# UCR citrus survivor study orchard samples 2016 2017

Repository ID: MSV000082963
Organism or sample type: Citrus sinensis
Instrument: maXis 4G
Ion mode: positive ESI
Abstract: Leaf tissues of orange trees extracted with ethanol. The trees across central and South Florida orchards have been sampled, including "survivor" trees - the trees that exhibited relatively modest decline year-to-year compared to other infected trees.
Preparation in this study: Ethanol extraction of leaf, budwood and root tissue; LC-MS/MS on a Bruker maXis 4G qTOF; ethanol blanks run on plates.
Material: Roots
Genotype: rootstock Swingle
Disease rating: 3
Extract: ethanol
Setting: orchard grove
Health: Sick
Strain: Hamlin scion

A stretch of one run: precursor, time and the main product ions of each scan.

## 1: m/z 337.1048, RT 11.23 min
135.0046 -> I=5, 187.0869 -> I=7, 205.0601 -> I=8, 209.0829 -> I=8, 232.8639 -> I=6, 288.8904 -> I=10, 290.8957 -> I=5, 312.8802 -> I=5,
315.6815 -> I=7, 316.8861 -> I=6, 329.8248 -> I=5, 335.1672 -> I=6, 335.2567 -> I=11, 337.1059 -> I=100

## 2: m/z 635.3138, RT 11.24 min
87.0470 -> I=4, 252.1767 -> I=52, 253.1742 -> I=8, 310.1108 -> I=33, 324.0862 -> I=7, 338.1033 -> I=54, 339.1056 -> I=11, 340.1163 -> I=6,
390.1326 -> I=7, 589.2221 -> I=9, 589.2723 -> I=48, 590.2732 -> I=18, 591.2742 -> I=6, 635.3130 -> I=100

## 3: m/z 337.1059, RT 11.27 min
108.0539 -> I=13, 115.1105 -> I=9, 151.0984 -> I=10, 151.9900 -> I=12, 184.0914 -> I=13, 190.0959 -> I=7, 200.1047 -> I=12, 212.8715 -> I=15,
230.8564 -> I=8, 288.8698 -> I=9, 308.8669 -> I=7, 337.1060 -> I=100

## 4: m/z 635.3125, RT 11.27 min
229.1412 -> I=8, 252.1765 -> I=22, 255.9392 -> I=9, 310.1112 -> I=22, 311.1246 -> I=7, 314.0554 -> I=7, 324.1245 -> I=19, 338.1008 -> I=70,
340.1188 -> I=13, 482.7040 -> I=7, 492.2086 -> I=8, 589.2703 -> I=35, 590.2787 -> I=12, 635.3127 -> I=100

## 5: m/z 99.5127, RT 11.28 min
88.0064 -> I=45, 89.9506 -> I=36, 97.0107 -> I=100

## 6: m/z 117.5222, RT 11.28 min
76.9342 -> I=100, 92.9436 -> I=45, 94.9449 -> I=41, 104.9403 -> I=37, 107.0090 -> I=33, 115.9614 -> I=41

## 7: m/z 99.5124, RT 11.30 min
88.0018 -> I=28, 96.0135 -> I=11, 97.0090 -> I=71, 99.5123 -> I=100

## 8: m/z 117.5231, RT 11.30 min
74.9334 -> I=96, 76.9353 -> I=77, 77.9349 -> I=85, 93.0379 -> I=77, 115.0542 -> I=100

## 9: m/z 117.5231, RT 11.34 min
76.9288 -> I=57, 94.9442 -> I=100

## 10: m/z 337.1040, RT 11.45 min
100.0672 -> I=8, 134.1277 -> I=11, 135.1145 -> I=10, 141.0232 -> I=9, 149.1301 -> I=8, 173.1303 -> I=9, 177.1645 -> I=9, 208.9098 -> I=10,
230.1015 -> I=11, 288.8706 -> I=13, 299.1559 -> I=14, 322.3073 -> I=11, 335.2640 -> I=8, 337.1031 -> I=100

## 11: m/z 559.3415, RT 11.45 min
147.0827 -> I=4, 161.1372 -> I=4, 177.0553 -> I=4, 201.0558 -> I=4, 224.0683 -> I=4, 257.0817 -> I=3, 270.0816 -> I=3, 297.1123 -> I=4,
309.1584 -> I=4, 325.1452 -> I=10, 339.1527 -> I=4, 353.2073 -> I=8, 381.2079 -> I=100, 382.2089 -> I=30

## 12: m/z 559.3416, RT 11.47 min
163.9108 -> I=4, 237.1194 -> I=5, 269.0672 -> I=6, 271.1171 -> I=5, 277.0912 -> I=5, 321.1009 -> I=4, 324.1689 -> I=5, 325.1396 -> I=15,
339.1591 -> I=7, 353.2220 -> I=6, 381.2029 -> I=100, 382.2113 -> I=35, 407.2531 -> I=4, 559.3417 -> I=23

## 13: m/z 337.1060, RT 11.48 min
85.0565 -> I=9, 100.0781 -> I=6, 109.1009 -> I=8, 121.0293 -> I=5, 139.1109 -> I=11, 180.1735 -> I=10, 185.8966 -> I=11, 190.1697 -> I=6,
261.2530 -> I=9, 281.0652 -> I=8, 283.1752 -> I=6, 292.8264 -> I=7, 321.3167 -> I=15, 337.1049 -> I=100

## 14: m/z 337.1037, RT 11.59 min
99.0796 -> I=10, 128.1029 -> I=8, 140.0693 -> I=9, 253.9205 -> I=10, 254.8661 -> I=9, 275.0300 -> I=10, 290.8789 -> I=11, 296.3301 -> I=10,
337.1053 -> I=100

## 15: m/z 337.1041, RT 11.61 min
94.0734 -> I=11, 97.0990 -> I=7, 119.0864 -> I=9, 137.8755 -> I=8, 174.9872 -> I=9, 185.0979 -> I=8, 189.0360 -> I=7, 240.2342 -> I=6,
285.0236 -> I=7, 306.8691 -> I=12, 313.8943 -> I=10, 329.8878 -> I=7, 331.8668 -> I=7, 337.1038 -> I=100

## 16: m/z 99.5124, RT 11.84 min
90.0025 -> I=16, 92.9466 -> I=13, 97.0099 -> I=100

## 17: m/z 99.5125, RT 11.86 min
97.0104 -> I=100, 97.9849 -> I=13, 98.0052 -> I=7

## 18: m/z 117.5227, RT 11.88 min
76.9336 -> I=100

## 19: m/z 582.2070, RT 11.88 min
167.0471 -> I=25, 223.0630 -> I=30, 225.0432 -> I=92, 281.0529 -> I=32, 285.0139 -> I=35, 299.0614 -> I=100, 300.0653 -> I=38, 344.9810 -> I=25,
371.0996 -> I=32, 372.0946 -> I=23, 503.1224 -> I=27, 504.1086 -> I=34, 519.1335 -> I=63, 521.1336 -> I=40

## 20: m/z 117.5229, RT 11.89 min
94.0111 -> I=74, 96.9544 -> I=100, 104.9373 -> I=68, 112.9565 -> I=48

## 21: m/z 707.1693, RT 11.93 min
299.0625 -> I=7, 301.0573 -> I=5, 355.0697 -> I=10, 357.0637 -> I=8, 359.0292 -> I=5, 361.0255 -> I=5, 371.1027 -> I=9, 372.1045 -> I=7,
373.0999 -> I=15, 431.0829 -> I=5, 446.1240 -> I=6, 447.1135 -> I=10, 704.2096 -> I=5, 707.1686 -> I=100

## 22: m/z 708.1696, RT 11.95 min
228.0423 -> I=8, 297.0825 -> I=11, 301.0636 -> I=8, 356.0696 -> I=10, 357.0631 -> I=11, 360.0279 -> I=8, 373.1020 -> I=21, 430.0901 -> I=10,
432.0936 -> I=10, 447.1101 -> I=13, 448.1175 -> I=15, 670.1761 -> I=10, 705.4801 -> I=8, 708.1707 -> I=100

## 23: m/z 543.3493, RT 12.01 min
190.9009 -> I=12, 215.0348 -> I=28, 239.0720 -> I=14, 257.0515 -> I=11, 257.0841 -> I=100, 258.0836 -> I=26, 313.1413 -> I=44, 314.1483 -> I=12,
315.1653 -> I=14, 419.2537 -> I=12, 475.1286 -> I=11, 475.2895 -> I=63, 476.2965 -> I=15, 540.9906 -> I=20

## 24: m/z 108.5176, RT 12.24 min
97.0056 -> I=100, 107.0167 -> I=97

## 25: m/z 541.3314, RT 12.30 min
97.1040 -> I=6, 161.1304 -> I=7, 243.1035 -> I=6, 245.0551 -> I=6, 257.0861 -> I=13, 271.0967 -> I=6, 281.0851 -> I=7, 284.8124 -> I=8,
313.1440 -> I=100, 347.7803 -> I=6, 381.2069 -> I=73, 382.2086 -> I=17, 539.3092 -> I=6, 541.3351 -> I=44

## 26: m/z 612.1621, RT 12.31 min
223.0639 -> I=45, 225.0432 -> I=44, 281.0513 -> I=16, 297.0821 -> I=47, 298.0889 -> I=14, 299.0653 -> I=100, 300.0610 -> I=27, 301.0678 -> I=17,
355.0704 -> I=44, 356.0718 -> I=21, 357.0605 -> I=13, 371.0986 -> I=19, 373.0855 -> I=31, 595.1397 -> I=15

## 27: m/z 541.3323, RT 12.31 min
90.9783 -> I=9, 161.1304 -> I=20, 184.8907 -> I=13, 215.0333 -> I=10, 242.0634 -> I=8, 245.0824 -> I=10, 271.0954 -> I=8, 295.1465 -> I=10,
297.1126 -> I=22, 313.1452 -> I=100, 314.1479 -> I=17, 381.2044 -> I=74, 382.2045 -> I=10, 541.3309 -> I=51

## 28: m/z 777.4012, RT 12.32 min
235.1321 -> I=11, 250.1620 -> I=18, 284.8077 -> I=14, 310.0952 -> I=10, 323.1241 -> I=16, 341.1895 -> I=11, 351.1512 -> I=12, 365.1750 -> I=46,
367.1887 -> I=12, 380.1983 -> I=39, 381.1732 -> I=15, 381.2005 -> I=11, 694.0087 -> I=11, 777.3992 -> I=100

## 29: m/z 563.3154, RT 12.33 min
177.1170 -> I=4, 179.8896 -> I=4, 184.8833 -> I=3, 226.9195 -> I=4, 257.2320 -> I=4, 335.1248 -> I=3, 403.1841 -> I=61, 404.1863 -> I=16,
444.2159 -> I=3, 496.3044 -> I=3, 514.7978 -> I=4, 557.6950 -> I=4, 561.3224 -> I=3, 563.3115 -> I=100

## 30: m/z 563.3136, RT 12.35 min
132.9799 -> I=1, 180.0436 -> I=2, 215.1652 -> I=1, 281.2515 -> I=2, 342.0104 -> I=2, 363.1245 -> I=2, 403.1872 -> I=53, 404.1936 -> I=11,
405.2017 -> I=2, 436.8485 -> I=2, 466.6845 -> I=2, 560.5108 -> I=2, 561.3147 -> I=2, 563.3125 -> I=100

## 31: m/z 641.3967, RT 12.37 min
101.0724 -> I=100, 102.0688 -> I=9, 162.9107 -> I=7, 256.8352 -> I=6, 267.8995 -> I=5, 306.8958 -> I=5, 381.2055 -> I=23, 382.2118 -> I=8,
541.3351 -> I=8, 542.3293 -> I=9, 543.3380 -> I=7, 579.0739 -> I=5, 622.2709 -> I=6, 639.4102 -> I=8

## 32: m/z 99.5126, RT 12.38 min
74.9397 -> I=6, 78.9967 -> I=11, 87.9973 -> I=11, 89.0070 -> I=12, 97.0085 -> I=100, 97.9962 -> I=15, 98.0118 -> I=16

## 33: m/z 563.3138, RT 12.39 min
101.0753 -> I=2, 153.9936 -> I=2, 184.8907 -> I=2, 244.1689 -> I=2, 252.8774 -> I=2, 254.9393 -> I=2, 284.8192 -> I=2, 295.6962 -> I=2,
403.1882 -> I=48, 404.1919 -> I=16, 421.2118 -> I=2, 501.3596 -> I=2, 513.9952 -> I=2, 563.3139 -> I=100

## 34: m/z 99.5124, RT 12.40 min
88.0054 -> I=29, 97.0116 -> I=100, 98.0090 -> I=38

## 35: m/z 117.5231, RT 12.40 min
75.9482 -> I=63, 76.9312 -> I=90, 95.0140 -> I=100, 104.9378 -> I=53

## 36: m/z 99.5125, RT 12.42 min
87.9218 -> I=44, 88.0051 -> I=90, 89.0006 -> I=35, 97.0085 -> I=100, 98.0101 -> I=33

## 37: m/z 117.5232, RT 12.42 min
74.9377 -> I=66, 76.9309 -> I=100, 111.9636 -> I=50, 112.9483 -> I=34

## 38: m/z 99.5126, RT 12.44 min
74.9365 -> I=22, 88.0017 -> I=29, 89.0014 -> I=45, 97.0084 -> I=100, 98.0065 -> I=25

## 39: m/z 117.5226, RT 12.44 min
76.9296 -> I=94, 94.9446 -> I=68, 115.9726 -> I=100

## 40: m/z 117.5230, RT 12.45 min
76.9332 -> I=100, 94.9428 -> I=42, 97.9516 -> I=74, 98.9492 -> I=39, 114.9620 -> I=89

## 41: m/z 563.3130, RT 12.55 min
90.9757 -> I=6, 124.1119 -> I=6, 140.0380 -> I=11, 153.1257 -> I=9, 334.1123 -> I=10, 396.0542 -> I=6, 403.1844 -> I=79, 404.1888 -> I=18,
417.2523 -> I=7, 517.3353 -> I=6, 531.3449 -> I=7, 560.4099 -> I=9, 561.2584 -> I=8, 563.3148 -> I=100

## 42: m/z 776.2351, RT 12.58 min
167.0551 -> I=20, 223.0632 -> I=35, 225.0451 -> I=38, 285.0122 -> I=28, 297.0836 -> I=28, 299.0612 -> I=61, 355.0698 -> I=97, 356.0674 -> I=26,
359.0265 -> I=30, 371.1022 -> I=100, 372.1042 -> I=42, 373.0992 -> I=24, 429.0862 -> I=27, 445.1184 -> I=52

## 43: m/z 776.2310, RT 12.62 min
167.0538 -> I=25, 223.0621 -> I=42, 225.0420 -> I=51, 285.0125 -> I=45, 299.0628 -> I=84, 300.0630 -> I=28, 355.0700 -> I=100, 356.0733 -> I=30,
357.0650 -> I=38, 359.0292 -> I=38, 371.1018 -> I=77, 372.1025 -> I=28, 429.0855 -> I=28, 445.1229 -> I=41

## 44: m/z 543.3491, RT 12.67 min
279.0864 -> I=2, 283.0925 -> I=3, 313.1562 -> I=6, 325.1452 -> I=9, 326.1454 -> I=4, 327.1560 -> I=3, 339.1630 -> I=6, 353.1989 -> I=6,
381.1507 -> I=3, 381.2061 -> I=98, 382.2069 -> I=32, 383.2081 -> I=2, 494.7171 -> I=2, 543.3480 -> I=100

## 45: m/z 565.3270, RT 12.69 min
158.9654 -> I=8, 161.1332 -> I=7, 184.8853 -> I=6, 235.0760 -> I=8, 281.2958 -> I=10, 282.2776 -> I=10, 282.8270 -> I=8, 284.8127 -> I=8,
311.1881 -> I=6, 313.1312 -> I=7, 403.1812 -> I=10, 525.6847 -> I=7, 562.4770 -> I=11, 565.3296 -> I=100

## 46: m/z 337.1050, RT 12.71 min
81.0708 -> I=7, 82.9413 -> I=5, 124.0795 -> I=4, 183.9347 -> I=5, 184.8916 -> I=8, 186.0973 -> I=4, 214.0133 -> I=4, 237.0330 -> I=6,
253.9925 -> I=4, 268.1641 -> I=4, 299.0370 -> I=4, 335.1160 -> I=6, 335.1590 -> I=6, 337.1033 -> I=100

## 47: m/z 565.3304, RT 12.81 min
158.9164 -> I=5, 201.9596 -> I=5, 226.9515 -> I=10, 229.1387 -> I=7, 283.2941 -> I=8, 310.3102 -> I=9, 327.3451 -> I=5, 403.1797 -> I=9,
424.7449 -> I=6, 465.3687 -> I=8, 497.1490 -> I=6, 563.3450 -> I=5, 563.3953 -> I=7, 565.3328 -> I=100

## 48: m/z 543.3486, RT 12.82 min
90.9746 -> I=9, 107.9694 -> I=8, 164.0044 -> I=9, 190.9023 -> I=9, 234.9359 -> I=15, 257.0819 -> I=15, 272.8915 -> I=11, 283.1031 -> I=9,
284.8118 -> I=15, 352.8065 -> I=10, 381.2033 -> I=93, 382.2184 -> I=26, 383.2024 -> I=10, 543.3456 -> I=100

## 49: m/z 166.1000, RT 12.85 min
123.0889 -> I=8, 124.0867 -> I=37, 125.0846 -> I=14, 127.0843 -> I=8, 136.8727 -> I=7, 141.0596 -> I=9, 148.0887 -> I=9, 150.0862 -> I=7,
166.0993 -> I=100

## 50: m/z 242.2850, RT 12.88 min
90.9777 -> I=100, 135.9599 -> I=52, 145.0760 -> I=52, 174.1242 -> I=50, 179.9785 -> I=52, 184.0890 -> I=43, 184.8888 -> I=96, 197.9807 -> I=48,
205.0442 -> I=43, 205.1279 -> I=57, 228.8941 -> I=61, 229.0380 -> I=43, 233.8828 -> I=43, 233.9058 -> I=37

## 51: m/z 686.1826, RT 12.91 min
190.9022 -> I=17, 223.0631 -> I=46, 225.0429 -> I=100, 283.0418 -> I=17, 297.0843 -> I=19, 299.0599 -> I=90, 300.0630 -> I=22, 355.0667 -> I=78,
356.0679 -> I=26, 371.0997 -> I=78, 372.1097 -> I=21, 373.0922 -> I=21, 429.0853 -> I=20, 686.1846 -> I=100

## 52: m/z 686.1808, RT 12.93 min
223.0645 -> I=50, 225.0420 -> I=47, 285.0090 -> I=18, 297.0808 -> I=29, 299.0626 -> I=56, 300.0635 -> I=15, 355.0692 -> I=65, 356.0668 -> I=13,
359.0257 -> I=14, 371.1027 -> I=72, 372.0983 -> I=19, 373.0912 -> I=16, 429.0888 -> I=13, 686.1804 -> I=100

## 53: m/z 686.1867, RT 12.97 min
223.0592 -> I=39, 225.0436 -> I=49, 281.0506 -> I=39, 283.0277 -> I=22, 285.0097 -> I=37, 297.0750 -> I=18, 299.0654 -> I=100, 355.0701 -> I=73,
356.0710 -> I=22, 357.0700 -> I=23, 359.0210 -> I=23, 371.0972 -> I=28, 429.1081 -> I=21, 686.1798 -> I=68

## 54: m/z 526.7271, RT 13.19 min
95.0829 -> I=12, 115.0732 -> I=11, 166.9278 -> I=14, 184.8884 -> I=12, 190.9022 -> I=100, 208.8762 -> I=12, 208.9153 -> I=22, 216.9083 -> I=12,
228.0542 -> I=13, 255.1591 -> I=14, 314.8711 -> I=15, 358.8126 -> I=14, 447.7243 -> I=14, 460.7148 -> I=12

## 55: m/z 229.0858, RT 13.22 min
90.9742 -> I=12, 119.9784 -> I=15, 153.9677 -> I=12, 163.9671 -> I=17, 175.0387 -> I=13, 175.1308 -> I=9, 184.8831 -> I=18, 185.1034 -> I=11,
186.9485 -> I=8, 186.9801 -> I=26, 201.0568 -> I=11, 211.1338 -> I=8, 213.0545 -> I=11, 229.0837 -> I=100

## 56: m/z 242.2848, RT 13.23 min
84.0455 -> I=10, 85.1005 -> I=9, 90.9773 -> I=10, 133.9782 -> I=7, 150.0882 -> I=8, 157.8100 -> I=8, 187.0858 -> I=7, 191.0873 -> I=7,
196.9695 -> I=9, 225.0916 -> I=12, 226.1824 -> I=8, 227.8947 -> I=8, 238.8838 -> I=6, 242.2814 -> I=100

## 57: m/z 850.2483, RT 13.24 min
223.0622 -> I=23, 224.0676 -> I=14, 225.0402 -> I=28, 281.0526 -> I=19, 285.0073 -> I=26, 299.0608 -> I=35, 355.0302 -> I=16, 355.0688 -> I=100,
356.0697 -> I=20, 360.0246 -> I=16, 371.0983 -> I=70, 429.0986 -> I=15, 445.1147 -> I=27, 808.0059 -> I=15

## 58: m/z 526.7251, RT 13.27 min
126.8836 -> I=10, 186.9982 -> I=9, 188.9080 -> I=11, 190.9014 -> I=100, 190.9740 -> I=16, 191.8997 -> I=32, 192.9066 -> I=16, 208.9124 -> I=23,
241.0499 -> I=10, 336.9839 -> I=9, 365.0119 -> I=10, 413.7844 -> I=12, 484.9367 -> I=11, 524.5311 -> I=13

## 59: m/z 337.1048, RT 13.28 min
80.9485 -> I=4, 175.1143 -> I=4, 186.8910 -> I=3, 207.1720 -> I=4, 213.1219 -> I=3, 222.0844 -> I=3, 261.8977 -> I=5, 269.7939 -> I=3,
281.9186 -> I=3, 300.0981 -> I=4, 303.3033 -> I=3, 313.0672 -> I=5, 335.2103 -> I=3, 337.1053 -> I=100

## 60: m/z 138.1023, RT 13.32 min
116.9750 -> I=16, 138.1011 -> I=100

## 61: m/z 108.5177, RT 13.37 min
97.0109 -> I=100, 100.0156 -> I=64, 106.0168 -> I=96

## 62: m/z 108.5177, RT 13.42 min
98.9495 -> I=100

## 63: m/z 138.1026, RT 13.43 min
95.0605 -> I=7, 98.0599 -> I=9, 111.0468 -> I=14, 116.9712 -> I=7, 122.0836 -> I=20, 130.9600 -> I=7, 138.1006 -> I=100

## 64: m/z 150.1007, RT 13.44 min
80.9478 -> I=19, 109.0499 -> I=11, 124.0894 -> I=7, 133.0755 -> I=11, 150.1019 -> I=100

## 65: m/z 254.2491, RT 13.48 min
90.9782 -> I=15, 111.1166 -> I=11, 136.9846 -> I=11, 137.0559 -> I=15, 172.0805 -> I=15, 173.1081 -> I=12, 193.1909 -> I=9, 205.9763 -> I=11,
210.8824 -> I=10, 211.9412 -> I=12, 213.1129 -> I=10, 213.2486 -> I=15, 214.2473 -> I=11, 254.2514 -> I=100

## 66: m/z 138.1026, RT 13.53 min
96.0556 -> I=11, 108.0439 -> I=6, 116.9709 -> I=5, 120.0574 -> I=11, 121.0772 -> I=8, 122.0801 -> I=14, 138.0995 -> I=100

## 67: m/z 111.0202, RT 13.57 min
83.0274 -> I=10, 88.0042 -> I=24, 88.0235 -> I=6, 89.0059 -> I=8, 97.0093 -> I=100, 98.0082 -> I=18, 100.0123 -> I=6, 101.0083 -> I=15,
101.9556 -> I=9, 106.0143 -> I=76, 107.0150 -> I=12, 109.0172 -> I=19, 111.0220 -> I=23

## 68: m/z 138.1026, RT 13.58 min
80.9452 -> I=4, 81.0438 -> I=7, 96.0823 -> I=7, 97.0760 -> I=12, 116.0248 -> I=10, 121.0684 -> I=9, 122.0601 -> I=5, 138.1046 -> I=100

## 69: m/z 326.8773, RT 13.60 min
90.9760 -> I=100, 158.9643 -> I=54, 190.8956 -> I=11, 234.9034 -> I=9, 239.0698 -> I=38, 243.8870 -> I=25, 251.9106 -> I=15, 253.0934 -> I=10,
261.8942 -> I=43, 267.0675 -> I=12, 279.9070 -> I=27, 280.9068 -> I=11, 284.3273 -> I=11, 297.1163 -> I=10

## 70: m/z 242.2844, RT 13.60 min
85.1039 -> I=10, 90.9759 -> I=19, 95.0797 -> I=7, 107.9581 -> I=9, 121.1017 -> I=7, 133.9716 -> I=6, 151.9869 -> I=5, 158.0721 -> I=9,
175.9723 -> I=9, 182.0638 -> I=6, 184.8918 -> I=6, 202.9987 -> I=7, 240.2322 -> I=6, 242.2869 -> I=100

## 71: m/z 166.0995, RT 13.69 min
83.0620 -> I=7, 121.0768 -> I=8, 124.0569 -> I=7, 124.0882 -> I=20, 125.0446 -> I=5, 125.0766 -> I=8, 126.0622 -> I=5, 137.0726 -> I=5,
148.0873 -> I=3, 149.0784 -> I=9, 161.0564 -> I=4, 166.0978 -> I=100

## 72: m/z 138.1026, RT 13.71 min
102.9393 -> I=8, 121.0418 -> I=12, 121.0770 -> I=10, 138.1055 -> I=100

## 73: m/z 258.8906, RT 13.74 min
90.9774 -> I=100, 132.9853 -> I=14, 137.1311 -> I=15, 177.0530 -> I=17, 181.1014 -> I=14, 189.0564 -> I=14, 199.2148 -> I=25, 201.0538 -> I=18,
213.0567 -> I=14, 216.1229 -> I=19, 227.0753 -> I=20, 229.0496 -> I=33, 230.8996 -> I=18, 235.8926 -> I=14

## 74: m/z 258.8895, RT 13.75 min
90.9769 -> I=80, 107.9654 -> I=19, 125.0415 -> I=23, 161.0589 -> I=35, 189.0546 -> I=31, 201.0532 -> I=30, 203.0232 -> I=21, 203.1459 -> I=19,
205.0473 -> I=44, 213.0016 -> I=22, 217.0912 -> I=24, 227.0727 -> I=32, 229.0484 -> I=100, 243.0636 -> I=53

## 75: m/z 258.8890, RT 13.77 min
90.9770 -> I=100, 91.9822 -> I=11, 132.0693 -> I=13, 150.9843 -> I=7, 181.0727 -> I=11, 190.9669 -> I=8, 201.1301 -> I=10, 217.0499 -> I=27,
229.0482 -> I=20, 230.0475 -> I=13, 233.1728 -> I=9, 243.0670 -> I=11, 253.9061 -> I=9, 257.1559 -> I=8

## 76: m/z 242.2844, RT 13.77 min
90.9771 -> I=99, 107.9657 -> I=100, 119.0517 -> I=56, 133.9768 -> I=69, 135.9861 -> I=40, 161.9687 -> I=34, 179.9818 -> I=29, 184.8933 -> I=40,
184.9820 -> I=26, 186.1103 -> I=53, 199.2066 -> I=28, 202.9952 -> I=29, 211.1382 -> I=46, 233.8984 -> I=22

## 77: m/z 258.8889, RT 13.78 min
90.9776 -> I=100, 121.0510 -> I=9, 170.0724 -> I=17, 173.1054 -> I=9, 177.0430 -> I=9, 177.0891 -> I=8, 190.9026 -> I=28, 190.9908 -> I=10,
217.0525 -> I=17, 217.0893 -> I=10, 227.0659 -> I=9, 227.1033 -> I=10, 228.0415 -> I=9, 229.0493 -> I=28

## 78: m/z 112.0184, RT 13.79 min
88.0036 -> I=27, 89.0015 -> I=28, 96.9371 -> I=5, 97.0089 -> I=100, 97.0857 -> I=3, 98.0059 -> I=25, 100.0144 -> I=6, 101.9490 -> I=6,
106.0139 -> I=57, 107.0130 -> I=22, 109.0198 -> I=26

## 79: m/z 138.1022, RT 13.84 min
80.9431 -> I=5, 96.0551 -> I=7, 98.0710 -> I=8, 121.0366 -> I=7, 122.0790 -> I=12, 134.9802 -> I=4, 138.1008 -> I=100

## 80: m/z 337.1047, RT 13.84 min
80.9499 -> I=4, 132.9857 -> I=5, 184.8909 -> I=4, 187.0968 -> I=3, 190.8981 -> I=4, 197.0200 -> I=4, 198.1163 -> I=3, 233.0137 -> I=7,
249.9120 -> I=4, 267.0933 -> I=3, 270.9802 -> I=4, 335.2220 -> I=7, 335.2487 -> I=4, 337.1035 -> I=100

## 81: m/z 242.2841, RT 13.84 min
90.9805 -> I=67, 106.9520 -> I=100, 107.9650 -> I=28, 117.9818 -> I=28, 155.0836 -> I=31, 158.9657 -> I=32, 172.1109 -> I=44, 173.1113 -> I=40,
184.9737 -> I=32, 193.1904 -> I=35, 198.2167 -> I=46, 202.2144 -> I=44, 203.1192 -> I=35, 226.1170 -> I=32

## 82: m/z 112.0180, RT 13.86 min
85.0373 -> I=6, 88.0037 -> I=19, 89.0007 -> I=11, 97.0089 -> I=100, 98.0078 -> I=23, 100.0133 -> I=21, 102.9539 -> I=6, 106.0153 -> I=67,
107.0133 -> I=32, 108.8947 -> I=13, 109.0186 -> I=31, 112.0164 -> I=8

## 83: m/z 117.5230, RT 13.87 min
76.9341 -> I=50, 94.9473 -> I=100

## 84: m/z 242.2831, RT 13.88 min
90.9790 -> I=13, 107.9539 -> I=11, 131.0475 -> I=6, 133.9719 -> I=7, 135.9946 -> I=11, 149.0689 -> I=6, 162.9057 -> I=8, 174.1049 -> I=8,
199.2350 -> I=9, 201.1018 -> I=9, 205.1527 -> I=11, 210.8674 -> I=6, 228.8929 -> I=6, 242.2819 -> I=100

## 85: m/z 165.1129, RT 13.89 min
80.9483 -> I=59, 82.0646 -> I=23, 83.0625 -> I=54, 84.0638 -> I=30, 84.0817 -> I=19, 119.9750 -> I=15, 124.0864 -> I=100, 125.0833 -> I=52,
125.1094 -> I=22, 135.9759 -> I=24, 137.9925 -> I=13, 148.0742 -> I=16, 149.0901 -> I=28

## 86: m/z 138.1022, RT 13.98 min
80.9461 -> I=7, 96.0475 -> I=5, 109.0741 -> I=9, 116.9715 -> I=11, 121.0733 -> I=7, 121.0867 -> I=8, 126.9684 -> I=5, 138.1046 -> I=100

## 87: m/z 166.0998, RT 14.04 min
82.9443 -> I=8, 108.0803 -> I=7, 120.9700 -> I=12, 123.0940 -> I=8, 124.0454 -> I=13, 124.0874 -> I=62, 124.1095 -> I=11, 125.0830 -> I=21,
127.0955 -> I=6, 131.9746 -> I=11, 138.0813 -> I=4, 166.0977 -> I=100

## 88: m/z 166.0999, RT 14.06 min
124.0878 -> I=100, 125.0700 -> I=38, 125.0887 -> I=41, 126.0747 -> I=15, 138.0991 -> I=17, 148.1020 -> I=31, 149.0665 -> I=19

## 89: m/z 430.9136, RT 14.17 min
80.9493 -> I=5, 90.9774 -> I=27, 158.9623 -> I=34, 195.1039 -> I=6, 200.9880 -> I=5, 220.8489 -> I=6, 226.9500 -> I=100, 280.9885 -> I=5,
302.0658 -> I=7, 362.9242 -> I=12, 369.1903 -> I=5, 389.2188 -> I=5, 415.2523 -> I=5, 429.2824 -> I=12

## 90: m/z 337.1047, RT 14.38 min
142.0744 -> I=3, 169.8795 -> I=3, 170.9630 -> I=2, 190.0685 -> I=6, 190.9005 -> I=7, 201.0484 -> I=4, 208.9074 -> I=5, 226.0668 -> I=8,
291.8688 -> I=3, 296.3227 -> I=4, 321.1215 -> I=6, 334.9959 -> I=3, 335.1229 -> I=3, 337.1032 -> I=100

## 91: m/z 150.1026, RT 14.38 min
80.9482 -> I=5, 82.9436 -> I=10, 83.0600 -> I=6, 90.9743 -> I=5, 107.0704 -> I=8, 108.0838 -> I=6, 109.0718 -> I=4, 124.0870 -> I=8,
133.0725 -> I=4, 150.1005 -> I=100
